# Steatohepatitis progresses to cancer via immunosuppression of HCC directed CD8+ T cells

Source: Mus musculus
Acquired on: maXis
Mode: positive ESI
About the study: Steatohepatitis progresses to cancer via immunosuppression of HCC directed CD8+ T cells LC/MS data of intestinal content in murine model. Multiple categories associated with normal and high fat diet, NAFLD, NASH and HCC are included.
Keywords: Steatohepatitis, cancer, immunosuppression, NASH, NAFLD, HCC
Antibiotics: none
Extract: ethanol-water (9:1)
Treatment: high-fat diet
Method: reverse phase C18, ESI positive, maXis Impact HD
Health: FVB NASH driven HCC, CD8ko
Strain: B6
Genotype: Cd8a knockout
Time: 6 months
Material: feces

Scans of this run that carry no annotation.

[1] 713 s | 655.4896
++++ (> 70 %):
655.4961
++ (10–30 %):
376.2576 / 653.4753
+ (≤ 10 %):
350.3300 / 377.2565 / 417.3796 / 484.2899 / 485.3634 / 648.4942 / 652.4996

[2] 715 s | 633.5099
++++ (> 70 %):
633.5005
++ (10–30 %):
126.1289 / 185.0132 / 241.1845 / 496.4483 / 615.4919 / 631.4526 / 631.4890 / 631.5179 / 631.5529

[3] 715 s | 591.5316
++++ (> 70 %):
589.5176
+++ (30–70 %):
573.5260 / 588.5421
++ (10–30 %):
419.4269 / 527.4752 / 571.5016 / 574.5228 / 589.3992 / 589.4489 / 591.5244

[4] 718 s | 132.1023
++++ (> 70 %):
132.1046
+++ (30–70 %):
86.0960
+ (≤ 10 %):
87.1017 / 117.9609

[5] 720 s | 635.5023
++++ (> 70 %):
635.5038
+++ (30–70 %):
633.5116
++ (10–30 %):
632.4489 / 633.1502
+ (≤ 10 %):
221.2282 / 328.2365 / 361.3158 / 542.4819 / 543.4785 / 633.4247

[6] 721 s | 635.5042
++++ (> 70 %):
635.4991
+++ (30–70 %):
633.1507 / 633.5010
++ (10–30 %):
121.1033 / 328.2374 / 330.2584 / 523.4398 / 616.5059 / 632.5172
+ (≤ 10 %):
541.4680

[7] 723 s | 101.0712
++++ (> 70 %):
101.0710
+ (≤ 10 %):
89.0003

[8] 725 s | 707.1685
++++ (> 70 %):
707.1688
++ (10–30 %):
705.5213
+ (≤ 10 %):
255.0073 / 296.3009 / 373.1043 / 537.3837 / 553.5152 / 663.4670 / 703.5806 / 704.5170

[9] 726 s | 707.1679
++++ (> 70 %):
707.1689
+ (≤ 10 %):
299.0672 / 356.0712 / 371.1057 / 372.1043 / 373.0976 / 431.0836 / 446.1259 / 551.5018 / 705.5286

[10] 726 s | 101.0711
++++ (> 70 %):
101.0708
+ (≤ 10 %):
98.0068

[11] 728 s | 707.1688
++++ (> 70 %):
707.1683
+ (≤ 10 %):
225.0432 / 285.0102 / 299.0647 / 357.0684 / 359.0305 / 372.1007 / 373.0963 / 374.0992 / 705.5229

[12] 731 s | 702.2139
++++ (> 70 %):
355.0761 / 371.0992
+++ (30–70 %):
223.0658 / 225.0466 / 285.0085 / 299.0643 / 359.0294 / 372.1027 / 445.1288 / 699.5107

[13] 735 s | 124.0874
++++ (> 70 %):
124.0870
+ (≤ 10 %):
84.0437

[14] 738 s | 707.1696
++++ (> 70 %):
707.1689
+++ (30–70 %):
705.5179
++ (10–30 %):
664.5120 / 704.4738
+ (≤ 10 %):
86.0938 / 224.0723 / 285.0153 / 439.2089 / 670.3646 / 704.5699

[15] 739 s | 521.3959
++++ (> 70 %):
302.2182
+++ (30–70 %):
301.2106 / 521.3931
++ (10–30 %):
120.0808 / 242.1649 / 301.1770 / 335.3549 / 441.3023 / 449.0622 / 519.4830

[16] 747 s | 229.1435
++++ (> 70 %):
229.1440
++ (10–30 %):
185.1114
+ (≤ 10 %):
121.9754 / 131.9953 / 144.9899 / 173.0731 / 181.9756 / 186.9816 / 211.1281

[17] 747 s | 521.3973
++++ (> 70 %):
301.2137 / 521.3958
+++ (30–70 %):
242.1680 / 465.3349
++ (10–30 %):
302.2202 / 459.3676 / 466.3400 / 467.3426 / 505.5061 / 519.3423

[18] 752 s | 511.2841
++++ (> 70 %):
142.9395
+++ (30–70 %):
508.5450
++ (10–30 %):
160.9458 / 195.1798 / 341.7378 / 469.3501 / 508.5866
+ (≤ 10 %):
79.9266 / 123.0450 / 489.8071

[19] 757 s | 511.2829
++++ (> 70 %):
142.9382
++ (10–30 %):
371.0269 / 508.5486 / 509.2815 / 509.5431 / 511.2831
+ (≤ 10 %):
144.9339 / 160.9478 / 227.0186 / 245.8887

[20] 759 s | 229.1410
++++ (> 70 %):
229.1425
++ (10–30 %):
107.0593 / 173.0783 / 182.8974 / 184.8884 / 211.1252
+ (≤ 10 %):
147.0752 / 149.0707 / 161.0188 / 170.0886

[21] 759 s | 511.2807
++++ (> 70 %):
142.9394
+ (≤ 10 %):
98.0674 / 264.2287 / 279.2001 / 472.2420 / 489.7986 / 508.5307 / 508.5909 / 509.1710 / 509.3922

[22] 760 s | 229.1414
++++ (> 70 %):
229.1414
++ (10–30 %):
150.9473 / 186.9698 / 189.1144
+ (≤ 10 %):
148.0832 / 162.9141 / 164.9675 / 177.9598 / 181.9764 / 188.1185

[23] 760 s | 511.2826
++++ (> 70 %):
142.9384
+++ (30–70 %):
511.2811
++ (10–30 %):
242.2470 / 509.3994
+ (≤ 10 %):
147.1152 / 174.9911 / 223.1694 / 464.4641 / 484.9875 / 508.6062

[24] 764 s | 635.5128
++++ (> 70 %):
633.5086 / 635.5153
+++ (30–70 %):
632.5006
++ (10–30 %):
330.2491 / 461.4003 / 525.4596 / 543.4810 / 617.5082 / 633.1503
+ (≤ 10 %):
474.1975

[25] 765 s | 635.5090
++++ (> 70 %):
633.5071 / 635.5050
++ (10–30 %):
525.4631 / 543.4731 / 632.4283 / 632.4941 / 633.4333
+ (≤ 10 %):
330.2628 / 633.1335 / 633.1625

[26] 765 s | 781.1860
++++ (> 70 %):
781.1843
+ (≤ 10 %):
87.0457 / 175.1105 / 371.0991 / 373.1041 / 613.4548 / 613.5141 / 777.4916 / 777.6083 / 779.5120

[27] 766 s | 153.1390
++++ (> 70 %):
153.1389
+ (≤ 10 %):
125.1061

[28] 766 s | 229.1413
++++ (> 70 %):
229.1402
+ (≤ 10 %):
121.9732 / 133.1001 / 147.0730 / 162.9131 / 187.9693

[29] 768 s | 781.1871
++++ (> 70 %):
781.1876
+ (≤ 10 %):
167.0620 / 184.0742 / 223.0668 / 299.0677 / 355.0655 / 356.0691 / 371.1010 / 446.1139 / 779.6294

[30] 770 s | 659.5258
++++ (> 70 %):
657.5093 / 659.5201
++ (10–30 %):
523.4705 / 656.5263
+ (≤ 10 %):
81.0372 / 336.3235 / 494.6772 / 517.3869 / 593.5042 / 657.4287

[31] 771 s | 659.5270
++++ (> 70 %):
659.5229
+++ (30–70 %):
657.5278
++ (10–30 %):
656.5441
+ (≤ 10 %):
263.1646 / 421.2707 / 478.3067 / 487.4067 / 487.4415 / 543.1496 / 559.4467

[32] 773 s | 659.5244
++++ (> 70 %):
657.5327 / 659.5256
++ (10–30 %):
656.5291
+ (≤ 10 %):
374.2953 / 500.3322 / 523.4802 / 567.4678 / 585.4786 / 655.5197 / 656.4809

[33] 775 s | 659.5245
++++ (> 70 %):
659.5229
+++ (30–70 %):
657.5358
++ (10–30 %):
656.5330
+ (≤ 10 %):
101.0714 / 124.0997 / 173.1595 / 281.1492 / 420.7574 / 519.4004 / 523.4774

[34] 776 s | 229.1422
++++ (> 70 %):
229.1390
++ (10–30 %):
119.9698 / 143.1181 / 143.9980 / 144.9991 / 145.9486 / 149.0740 / 184.8831 / 188.1184
+ (≤ 10 %):
182.8927

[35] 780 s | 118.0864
++++ (> 70 %):
118.0866
++ (10–30 %):
117.9814 / 118.0666
+ (≤ 10 %):
116.9511 / 118.1236

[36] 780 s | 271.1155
++++ (> 70 %):
271.1140
++ (10–30 %):
97.0624
+ (≤ 10 %):
148.0856

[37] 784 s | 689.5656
++++ (> 70 %):
689.5676
++ (10–30 %):
686.5406 / 687.5407
+ (≤ 10 %):
223.1298 / 263.1613 / 379.2460 / 395.7759 / 489.4154 / 664.6072 / 687.4246

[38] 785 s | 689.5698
++++ (> 70 %):
689.5694
++ (10–30 %):
686.4634 / 686.5384 / 687.5592
+ (≤ 10 %):
121.0999 / 266.1625 / 285.1840 / 471.9920 / 523.4673 / 687.4796

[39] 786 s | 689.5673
++++ (> 70 %):
689.5711
++ (10–30 %):
686.5380 / 687.5577
+ (≤ 10 %):
101.0725 / 120.9708 / 204.0982 / 282.2841 / 489.4211 / 686.4712 / 686.6020

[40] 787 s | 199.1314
++++ (> 70 %):
199.1313
++ (10–30 %):
176.9844
+ (≤ 10 %):
170.0424

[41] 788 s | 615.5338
++++ (> 70 %):
615.5281
+++ (30–70 %):
223.1286 / 613.5182
++ (10–30 %):
612.5078
+ (≤ 10 %):
224.1293 / 279.1895 / 306.2685 / 373.0322 / 518.4956 / 544.3651

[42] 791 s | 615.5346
++++ (> 70 %):
615.5343
++ (10–30 %):
613.5090
+ (≤ 10 %):
135.1265 / 137.8160 / 164.9233 / 219.1508 / 265.2173 / 269.9958 / 550.5584 / 612.5055

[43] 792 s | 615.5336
++++ (> 70 %):
615.5286
+++ (30–70 %):
613.5164
++ (10–30 %):
223.1351
+ (≤ 10 %):
271.1633 / 359.1783 / 371.2216 / 515.5050 / 577.5167 / 585.0385 / 612.4971

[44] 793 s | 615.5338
++++ (> 70 %):
615.5317
+++ (30–70 %):
613.5156
++ (10–30 %):
223.1317
+ (≤ 10 %):
279.2271 / 416.2716 / 495.4139 / 577.5098 / 595.5281 / 612.4578 / 612.5097

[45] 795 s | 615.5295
++++ (> 70 %):
615.5317
+++ (30–70 %):
613.5121
++ (10–30 %):
612.4989 / 613.4496
+ (≤ 10 %):
223.1340 / 224.1407 / 265.2175 / 307.7006 / 612.4583 / 613.5848

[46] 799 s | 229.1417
++++ (> 70 %):
229.1433
++ (10–30 %):
141.9861 / 163.9698 / 189.1154
+ (≤ 10 %):
118.9666 / 145.9527 / 148.0904 / 162.0974 / 186.9868 / 203.0744

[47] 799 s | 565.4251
++++ (> 70 %):
565.4257
++ (10–30 %):
173.0950 / 258.1602 / 282.2770 / 283.2851 / 310.3094 / 311.3194 / 330.2518
+ (≤ 10 %):
183.0554 / 547.4355

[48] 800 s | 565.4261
++++ (> 70 %):
565.4219
+++ (30–70 %):
282.2826 / 310.3115
++ (10–30 %):
173.0946 / 191.1051 / 258.1537 / 330.2575 / 549.5460 / 563.4045 / 563.4471

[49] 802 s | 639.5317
++++ (> 70 %):
639.5328
+++ (30–70 %):
636.5135 / 637.5103
++ (10–30 %):
175.1384 / 330.2573 / 583.8169 / 601.5061 / 635.5133 / 637.4614 / 637.6871

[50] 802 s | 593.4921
++++ (> 70 %):
593.4877
++ (10–30 %):
573.5225
+ (≤ 10 %):
142.9392 / 310.2938 / 367.2778 / 527.4811 / 545.4919 / 574.5225 / 575.5179 / 591.4681

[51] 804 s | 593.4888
++++ (> 70 %):
593.4884
++ (10–30 %):
573.5214
+ (≤ 10 %):
310.3186 / 527.4796 / 555.5101 / 574.5262 / 590.5222 / 590.5604 / 591.3944 / 591.4454

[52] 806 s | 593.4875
++++ (> 70 %):
593.4896
++ (10–30 %):
573.5231
+ (≤ 10 %):
137.1326 / 511.2797 / 512.2827 / 545.4813 / 546.4978 / 574.5208 / 590.5553 / 591.5110

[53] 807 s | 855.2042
++++ (> 70 %):
855.2026
+ (≤ 10 %):
233.1673 / 291.0771 / 356.0770 / 359.0248 / 371.1122 / 446.1328 / 683.5123 / 826.7360 / 852.7678

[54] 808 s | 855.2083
++++ (> 70 %):
855.2092
+ (≤ 10 %):
150.0473 / 159.1416 / 184.8894 / 356.0677 / 372.1048 / 467.2500 / 768.0276 / 852.3802 / 853.6494

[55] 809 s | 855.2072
++++ (> 70 %):
855.2021
++ (10–30 %):
285.0139 / 842.5365 / 852.5934 / 853.5708
+ (≤ 10 %):
371.1155 / 372.0960 / 811.8054 / 840.3887 / 852.7763

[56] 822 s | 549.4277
++++ (> 70 %):
330.2542
+++ (30–70 %):
329.2457 / 549.4268
++ (10–30 %):
242.1626 / 331.2586 / 493.3651 / 511.2806
+ (≤ 10 %):
129.0905 / 142.9431 / 243.1734

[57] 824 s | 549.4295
++++ (> 70 %):
329.2479 / 330.2530
+++ (30–70 %):
242.1660 / 331.2555 / 549.4303
++ (10–30 %):
260.1732 / 332.2722 / 493.3761
+ (≤ 10 %):
494.3704 / 511.2877

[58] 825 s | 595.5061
++++ (> 70 %):
595.5040
+++ (30–70 %):
593.4860
++ (10–30 %):
142.9390 / 258.8901 / 574.5339
+ (≤ 10 %):
361.2913 / 456.8482 / 511.2903 / 575.5279 / 593.6045

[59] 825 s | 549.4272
++++ (> 70 %):
330.2542
+++ (30–70 %):
242.1576 / 329.2464 / 331.2629 / 549.4277
++ (10–30 %):
142.9426 / 493.3678 / 494.3775
+ (≤ 10 %):
195.2179 / 332.2622

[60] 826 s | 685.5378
++++ (> 70 %):
685.5350
++ (10–30 %):
683.5229 / 683.5570
+ (≤ 10 %):
101.0689 / 263.1635 / 525.8552 / 552.6969 / 603.4944 / 677.3011 / 683.0095

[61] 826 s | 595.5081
++++ (> 70 %):
595.5060
+++ (30–70 %):
593.4871
++ (10–30 %):
142.9384 / 574.5234
+ (≤ 10 %):
121.1028 / 124.1205 / 311.2916 / 546.4964 / 575.5387 / 593.8919

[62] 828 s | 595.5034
++++ (> 70 %):
595.5056
++ (10–30 %):
593.4897
+ (≤ 10 %):
142.9375 / 190.9033 / 327.3312 / 557.1669 / 568.4841 / 574.5364 / 592.5589 / 593.3857

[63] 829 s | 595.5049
++++ (> 70 %):
595.5052
++ (10–30 %):
593.4874
+ (≤ 10 %):
142.9343 / 310.3074 / 399.2453 / 511.2797 / 574.5402 / 575.5319 / 593.3000 / 593.4329

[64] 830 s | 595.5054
++++ (> 70 %):
595.5046
+++ (30–70 %):
593.4862
++ (10–30 %):
142.9386
+ (≤ 10 %):
107.0814 / 282.2507 / 453.4697 / 513.2869 / 529.4982 / 536.4207 / 575.5226

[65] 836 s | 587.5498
++++ (> 70 %):
587.5505
++ (10–30 %):
551.5029 / 573.5271 / 585.4764 / 585.8686
+ (≤ 10 %):
140.1139 / 261.2277 / 266.2567 / 447.3769 / 523.4619

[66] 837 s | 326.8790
++++ (> 70 %):
90.9763
+++ (30–70 %):
158.9665
++ (10–30 %):
158.9466 / 220.8733 / 238.8795 / 261.8970 / 279.9123
+ (≤ 10 %):
243.8818 / 263.8968 / 311.1777

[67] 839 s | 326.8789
++++ (> 70 %):
158.9648
+++ (30–70 %):
90.9757
++ (10–30 %):
129.0940 / 210.8794 / 233.9021 / 247.0610 / 261.8997 / 279.8937 / 285.9123 / 325.1966

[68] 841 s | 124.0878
++++ (> 70 %):
124.0884
+ (≤ 10 %):
109.0537

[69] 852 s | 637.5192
++++ (> 70 %):
637.5169
++ (10–30 %):
634.4415
+ (≤ 10 %):
330.2563 / 554.8531 / 618.5580 / 634.1395 / 635.1490 / 635.3145 / 635.4474 / 635.4909

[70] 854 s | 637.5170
++++ (> 70 %):
637.5181
++ (10–30 %):
330.2560 / 634.4444
+ (≤ 10 %):
274.2005 / 331.2507 / 557.6599 / 634.1588 / 635.1450 / 635.4379 / 635.4902

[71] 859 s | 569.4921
++++ (> 70 %):
569.4853
+++ (30–70 %):
567.4710
++ (10–30 %):
226.9517 / 282.2886 / 300.2891 / 362.9272 / 430.9141 / 526.4595 / 566.6356 / 567.5397

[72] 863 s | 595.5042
++++ (> 70 %):
595.5075
+ (≤ 10 %):
158.9655 / 226.9501 / 344.8756 / 530.5038 / 555.4697 / 557.4749 / 575.5373 / 593.4048 / 593.4702

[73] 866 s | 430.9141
++++ (> 70 %):
226.9503
++ (10–30 %):
160.0330 / 161.0175 / 165.0916 / 320.8619 / 428.4064 / 429.3859
+ (≤ 10 %):
205.1216 / 237.1126 / 399.2513

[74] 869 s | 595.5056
++++ (> 70 %):
595.5062
+ (≤ 10 %):
90.9757 / 208.9163 / 252.8730 / 352.8339 / 365.3517 / 456.8480 / 592.4747 / 592.7113 / 593.4971

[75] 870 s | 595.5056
++++ (> 70 %):
595.5078
++ (10–30 %):
226.9495
+ (≤ 10 %):
90.9816 / 184.8912 / 362.9320 / 431.9061 / 546.8754 / 575.5353 / 592.4681 / 593.4879

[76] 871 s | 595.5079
++++ (> 70 %):
595.5058
++ (10–30 %):
226.9539
+ (≤ 10 %):
123.0409 / 158.9725 / 194.0214 / 247.2426 / 362.9220 / 592.4667 / 593.3312 / 593.4995

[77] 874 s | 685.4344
++++ (> 70 %):
685.4365
+ (≤ 10 %):
85.0999 / 226.9544 / 227.2246 / 230.9923 / 243.1619 / 263.1608 / 352.7693 / 352.8842 / 683.5669

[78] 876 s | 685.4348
++++ (> 70 %):
685.4374
+ (≤ 10 %):
158.9730 / 216.0987 / 216.9227 / 226.9487 / 614.0784 / 615.5211 / 673.1248 / 681.7257 / 682.6112

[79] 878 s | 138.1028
++++ (> 70 %):
138.1042
+ (≤ 10 %):
97.0733

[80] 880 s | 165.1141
++++ (> 70 %):
165.1159
++ (10–30 %):
81.0410 / 119.9765 / 124.0878 / 125.0858 / 148.0850 / 150.0661
+ (≤ 10 %):
107.0621 / 147.0928 / 149.1345

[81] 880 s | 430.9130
++++ (> 70 %):
226.9504
++ (10–30 %):
90.9773 / 158.9621 / 172.9181 / 184.8851 / 191.0300 / 217.9535 / 311.2968 / 321.1236
+ (≤ 10 %):
230.9859

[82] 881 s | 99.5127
++++ (> 70 %):
97.0100
+++ (30–70 %):
88.0054
++ (10–30 %):
79.0010 / 98.0061
+ (≤ 10 %):
74.9383 / 83.9938 / 92.9494 / 95.9984

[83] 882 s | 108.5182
++++ (> 70 %):
96.0098 / 98.0135 / 106.0175
+++ (30–70 %):
89.9489 / 97.0011 / 107.0178
++ (10–30 %):
86.9945 / 87.0860 / 97.9866 / 100.0156

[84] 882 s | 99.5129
++++ (> 70 %):
97.0102
+++ (30–70 %):
88.0038
+ (≤ 10 %):
79.0003 / 89.0019 / 98.0078

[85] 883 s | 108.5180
++++ (> 70 %):
86.0065 / 87.0041 / 96.0091 / 98.0126
+++ (30–70 %):
95.0090 / 97.0104 / 106.0101 / 107.0103
++ (10–30 %):
77.9929 / 90.9516

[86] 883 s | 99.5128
++++ (> 70 %):
97.0102
+++ (30–70 %):
87.0030 / 88.0041 / 96.0099
++ (10–30 %):
98.0077
+ (≤ 10 %):
77.9985 / 79.0765 / 92.9473 / 95.0108

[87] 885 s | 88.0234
++++ (> 70 %):
86.0075
++ (10–30 %):
77.9990 / 82.9950 / 88.0234
+ (≤ 10 %):
77.0027

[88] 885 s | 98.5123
++++ (> 70 %):
87.0044 / 96.0098
+ (≤ 10 %):
77.9977 / 82.9953 / 86.0062 / 88.0045 / 90.9486 / 95.0124 / 97.0106

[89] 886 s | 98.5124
++++ (> 70 %):
87.0045 / 96.0098
+ (≤ 10 %):
77.9989 / 86.0059 / 90.9478 / 95.0108

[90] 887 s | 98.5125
++++ (> 70 %):
87.0045 / 96.0098
++ (10–30 %):
77.9983 / 86.0064
+ (≤ 10 %):
90.9469 / 95.0125 / 97.0100

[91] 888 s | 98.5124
++++ (> 70 %):
87.0045 / 96.0096
+ (≤ 10 %):
77.9994 / 86.0075 / 90.9480 / 95.0121 / 97.0100

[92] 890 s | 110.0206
++++ (> 70 %):
87.0046
+++ (30–70 %):
96.0098
++ (10–30 %):
99.0136
+ (≤ 10 %):
77.9991 / 86.0071 / 95.0126 / 98.0147 / 99.9479 / 108.0196

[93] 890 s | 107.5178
++++ (> 70 %):
86.0077 / 97.9529
+++ (30–70 %):
78.0004 / 78.9972 / 87.0044 / 88.9516 / 95.0116 / 97.9317 / 100.0405 / 105.0147

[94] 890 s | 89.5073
++++ (> 70 %):
87.0045
+ (≤ 10 %):
77.9990 / 86.0063

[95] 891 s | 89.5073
++++ (> 70 %):
87.0047
++ (10–30 %):
77.9995
+ (≤ 10 %):
86.0065

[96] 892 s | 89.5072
++++ (> 70 %):
87.0043
++ (10–30 %):
86.0063
+ (≤ 10 %):
77.9997

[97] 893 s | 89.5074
++++ (> 70 %):
87.0042
+ (≤ 10 %):
77.9999 / 86.0078

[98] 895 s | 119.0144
++++ (> 70 %):
85.0084
+++ (30–70 %):
94.0132 / 108.0165
++ (10–30 %):
90.9032 / 90.9481 / 94.9443 / 97.0106 / 109.0224 / 119.0159

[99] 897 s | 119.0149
++++ (> 70 %):
119.0156
+++ (30–70 %):
85.0012 / 94.9441 / 104.0379

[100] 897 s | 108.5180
++++ (> 70 %):
87.0048
+++ (30–70 %):
96.0096
++ (10–30 %):
86.0067 / 90.9474 / 99.9482
+ (≤ 10 %):
77.9987
